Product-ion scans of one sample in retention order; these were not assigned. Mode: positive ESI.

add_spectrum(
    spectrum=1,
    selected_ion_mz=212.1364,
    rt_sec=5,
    peak_list=[(58.0614, 3.7), (58.0729, 4.3), (68.0483, 3.4), (69.0415, 3.2), (82.0632, 6.1), (84.0792, 26.1), (85.0374, 6.2), (87.0162, 6.8), (88.1079, 7.8), (89.0553, 14.1), (89.1138, 6.8), (94.0619, 3.5), (111.0867, 3.8), (112.0406, 3.3), (113.0667, 7.1), (119.0567, 6.2), (125.0612, 5.2), (127.0816, 19.2), (128.0388, 41.5), (129.1304, 2.9), (133.0804, 13.1), (142.0923, 3.1), (151.0860, 5.1), (152.0753, 5.7), (153.0592, 9.6), (153.0992, 7.7), (168.1447, 11.4), (170.0455, 4.0), (170.0828, 29.0), (170.0977, 5.4), (170.1196, 26.3), (171.1030, 4.7), (177.0448, 2.8), (177.1018, 2.8), (177.1208, 14.1), (195.1131, 100.0)]
)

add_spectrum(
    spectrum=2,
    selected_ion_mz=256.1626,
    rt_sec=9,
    peak_list=[(59.0490, 4.5), (59.0591, 2.8), (77.0366, 2.5), (84.0782, 8.4), (85.0368, 10.3), (88.1078, 3.9), (89.0569, 4.8), (101.1040, 2.4), (102.0870, 2.5), (102.1227, 2.4), (105.0292, 22.1), (113.9460, 2.4), (127.0434, 4.5), (127.0806, 37.3), (133.0784, 5.6), (154.0816, 2.3), (154.9695, 6.3), (155.0740, 5.4), (163.0674, 65.1), (170.0724, 2.7), (173.0864, 3.0), (195.9449, 4.8), (197.0818, 6.0), (214.1085, 2.5), (214.1449, 22.2), (221.1802, 2.6), (239.1291, 100.0)]
)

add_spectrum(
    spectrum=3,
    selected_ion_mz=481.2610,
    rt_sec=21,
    peak_list=[(114.8940, 0.9), (120.9672, 1.1), (136.9396, 34.4), (152.9720, 0.8), (202.9694, 2.0), (218.9421, 26.1), (234.9156, 6.2), (284.9731, 1.8), (300.9456, 25.8), (316.9197, 26.4), (317.1248, 0.7), (382.9514, 4.2), (398.9234, 4.3), (481.2601, 100.0)]
)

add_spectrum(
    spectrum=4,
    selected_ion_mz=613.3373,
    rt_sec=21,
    peak_list=[(104.9907, 1.5), (112.8943, 4.3), (114.8929, 0.7), (120.9671, 3.1), (136.9397, 2.0), (186.9944, 4.1), (194.9109, 0.8), (202.9672, 10.3), (218.9467, 1.4), (268.8271, 3.3), (268.9967, 9.0), (276.9014, 3.5), (284.9717, 31.7), (292.8765, 8.8), (334.9008, 0.8), (350.9953, 1.7), (366.9724, 3.3), (374.8741, 0.8), (432.8366, 4.1), (433.0021, 4.7), (448.8083, 0.9), (448.9790, 29.6), (456.8737, 1.3), (514.6688, 0.8), (514.8379, 4.6), (514.8757, 1.8), (515.0087, 4.2), (530.8048, 1.5), (530.9789, 17.2), (553.0490, 1.2), (553.2356, 0.7), (554.2087, 0.7), (613.3357, 100.0)]
)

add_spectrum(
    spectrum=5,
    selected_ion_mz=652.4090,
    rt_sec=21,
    peak_list=[(112.8959, 51.0), (114.8947, 31.4), (136.9388, 31.4), (218.9419, 19.0), (268.8401, 12.7), (270.8318, 30.1), (272.8245, 16.6), (276.9000, 26.4), (284.8035, 19.0), (292.8731, 100.0), (294.8716, 25.0), (308.8468, 23.6), (316.9170, 33.4), (322.7109, 27.4), (332.8947, 11.7), (398.9237, 28.3), (456.8779, 35.3), (472.5762, 22.7), (472.8511, 53.8), (488.7223, 17.8), (494.7905, 12.5), (496.9037, 16.1), (512.7686, 16.4), (554.6824, 16.9), (554.7424, 13.2), (554.8436, 26.8), (554.8643, 37.0), (570.1900, 15.4), (570.2962, 14.4), (570.5360, 17.3), (593.1780, 18.6), (635.3643, 19.2), (635.4008, 27.3), (652.4175, 67.9)]
)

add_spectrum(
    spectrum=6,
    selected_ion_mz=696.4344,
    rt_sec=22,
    peak_list=[(112.8951, 48.6), (114.8928, 21.9), (136.9394, 22.1), (260.7622, 15.2), (262.7589, 17.9), (268.8309, 42.8), (270.8263, 52.9), (276.8999, 22.4), (278.8961, 16.2), (284.8039, 12.4), (292.8759, 71.5), (294.8724, 40.0), (308.8513, 12.6), (316.9216, 11.3), (336.6923, 19.9), (344.7617, 11.3), (360.7352, 11.5), (418.7009, 23.6), (426.7668, 27.8), (434.8368, 19.8), (442.7336, 31.4), (450.8006, 21.8), (466.7828, 10.1), (500.6942, 54.9), (516.6723, 56.7), (516.8395, 15.8), (522.7298, 11.8), (524.7422, 40.3), (532.8121, 30.0), (538.7216, 11.0), (540.7109, 32.9), (598.3136, 15.0), (598.6678, 60.5), (598.8364, 20.8), (614.2784, 12.9), (696.4317, 100.0)]
)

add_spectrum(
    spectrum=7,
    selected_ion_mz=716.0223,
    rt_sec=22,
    peak_list=[(112.8948, 51.6), (114.8920, 44.1), (136.9393, 65.1), (208.0122, 78.4), (218.9398, 33.8), (234.9189, 40.9), (241.9969, 29.4), (268.8291, 39.2), (276.9045, 45.7), (292.8785, 95.8), (294.8713, 100.0), (296.8691, 57.8), (300.9471, 49.5), (316.9198, 58.1), (332.8933, 46.0), (355.9882, 43.4), (356.0357, 35.0), (371.9574, 31.8), (372.0197, 49.4), (450.8051, 35.4), (472.8474, 34.7), (490.8085, 32.0), (532.8052, 32.5), (534.8110, 33.4), (535.9639, 36.1), (536.0382, 39.9), (551.9644, 38.8), (552.0014, 30.5), (617.7639, 29.5), (617.8274, 47.5), (617.8645, 80.7), (617.9763, 81.1), (618.0288, 89.9), (634.0002, 34.6), (634.2441, 34.6), (656.1491, 38.0)]
)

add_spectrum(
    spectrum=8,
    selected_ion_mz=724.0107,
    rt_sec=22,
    peak_list=[(112.8951, 40.2), (114.8920, 21.1), (136.9381, 75.7), (208.0109, 35.1), (218.9440, 47.2), (234.9133, 65.6), (265.9972, 62.7), (270.8308, 21.9), (276.9010, 31.1), (278.8975, 23.2), (281.0072, 27.7), (292.8706, 100.0), (294.8698, 51.3), (300.9436, 27.2), (308.8498, 30.1), (316.9210, 45.2), (317.9218, 25.8), (318.9228, 23.3), (332.8922, 31.2), (346.9290, 31.3), (347.9951, 47.3), (363.9618, 58.7), (445.9686, 34.3), (445.9865, 40.1), (461.8856, 34.3), (506.9677, 22.9), (514.8417, 25.7), (527.9111, 27.0), (527.9358, 30.0), (625.8790, 36.6), (625.9271, 78.0), (625.9587, 85.2), (625.9966, 21.8), (663.9341, 24.6), (664.1666, 48.2), (724.0063, 62.4)]
)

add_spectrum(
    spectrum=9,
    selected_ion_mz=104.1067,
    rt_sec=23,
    peak_list=[(58.0656, 28.0), (59.0737, 2.9), (60.0808, 39.6), (104.1040, 100.0)]
)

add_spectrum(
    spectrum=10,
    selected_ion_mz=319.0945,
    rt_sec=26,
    peak_list=[(94.9291, 2.7), (136.9396, 12.9), (138.9375, 23.1), (176.8787, 1.1), (198.9532, 0.8), (218.9425, 6.2), (220.8960, 0.7), (220.9407, 13.3), (221.0105, 0.6), (234.9215, 0.6), (236.9128, 8.4), (258.9872, 0.9), (274.9095, 2.8), (301.2103, 0.6), (319.0944, 100.0)]
)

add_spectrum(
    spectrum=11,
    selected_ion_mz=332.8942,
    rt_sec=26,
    peak_list=[(136.9401, 100.0), (176.8767, 3.2), (234.9171, 76.9), (332.8951, 36.0)]
)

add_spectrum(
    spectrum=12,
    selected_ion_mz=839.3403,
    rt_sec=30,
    peak_list=[(425.1358, 45.4), (453.1666, 100.0), (839.3386, 11.6)]
)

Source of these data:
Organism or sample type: Rattus norvegicus
Material: plasma
Sex: Female
Treatment: 8 weeks exercise training
Strain: high responder to training (HRT)
Method: RP LC-QTOF
Time: 106 week of age
Project: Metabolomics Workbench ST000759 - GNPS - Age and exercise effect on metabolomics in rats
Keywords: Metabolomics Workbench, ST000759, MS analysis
